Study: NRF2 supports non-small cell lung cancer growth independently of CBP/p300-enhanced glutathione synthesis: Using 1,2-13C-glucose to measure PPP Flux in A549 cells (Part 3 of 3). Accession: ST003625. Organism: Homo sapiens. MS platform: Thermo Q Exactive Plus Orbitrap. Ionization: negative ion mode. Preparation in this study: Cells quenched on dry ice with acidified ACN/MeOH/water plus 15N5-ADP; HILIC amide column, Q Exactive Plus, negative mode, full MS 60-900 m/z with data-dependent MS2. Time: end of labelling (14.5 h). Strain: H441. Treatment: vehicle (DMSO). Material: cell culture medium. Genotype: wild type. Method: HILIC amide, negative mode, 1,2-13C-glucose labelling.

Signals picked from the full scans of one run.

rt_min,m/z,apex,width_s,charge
3.57,91.030,1.9e6,7,-
3.57,163.051,1.6e6,6,1
3.57,241.084,1.6e6,6,1
3.57,61.987,2.6e7,2,-
3.57,65.013,2.7e6,4,-
3.58,119.034,4.4e6,49,1
3.58,61.017,6.0e6,3,-
3.61,61.987,1.9e7,1,-
3.61,127.000,2.6e6,31,-
3.64,60.016,1.5e7,4,-
3.64,146.965,7.4e6,16,-
3.64,65.013,2.6e6,4,-
3.66,61.017,5.7e6,1,-
3.69,60.016,1.4e7,2,-
3.69,61.017,6.0e6,1,-
3.70,61.987,1.8e7,5,-
3.73,65.013,2.9e6,4,-
3.75,61.987,1.7e7,1,-
3.75,65.013,2.5e6,2,-
3.76,61.987,1.8e7,2,-
3.77,60.016,1.6e7,3,-
3.78,142.019,1.5e6,49,-
3.79,61.017,6.1e6,8,-
3.80,60.016,1.4e7,2,1
3.80,65.013,2.7e6,2,-
3.81,60.016,1.5e7,1,1
3.83,61.987,1.7e7,1,-
3.84,61.987,1.6e7,1,-
3.86,117.018,4.5e7,3,1
3.86,343.046,1.1e7,6,1
3.87,216.098,3.9e7,2,1
3.87,61.987,1.6e7,2,-
3.87,73.028,1.7e6,3,1
3.88,316.024,1.6e6,2,1
3.89,61.987,1.9e7,2,-
3.89,60.016,1.5e7,5,-
3.89,88.039,2.1e6,4,-
3.90,433.067,2.4e6,5,1
3.90,285.040,2.1e6,6,1
3.90,61.987,1.8e7,1,-
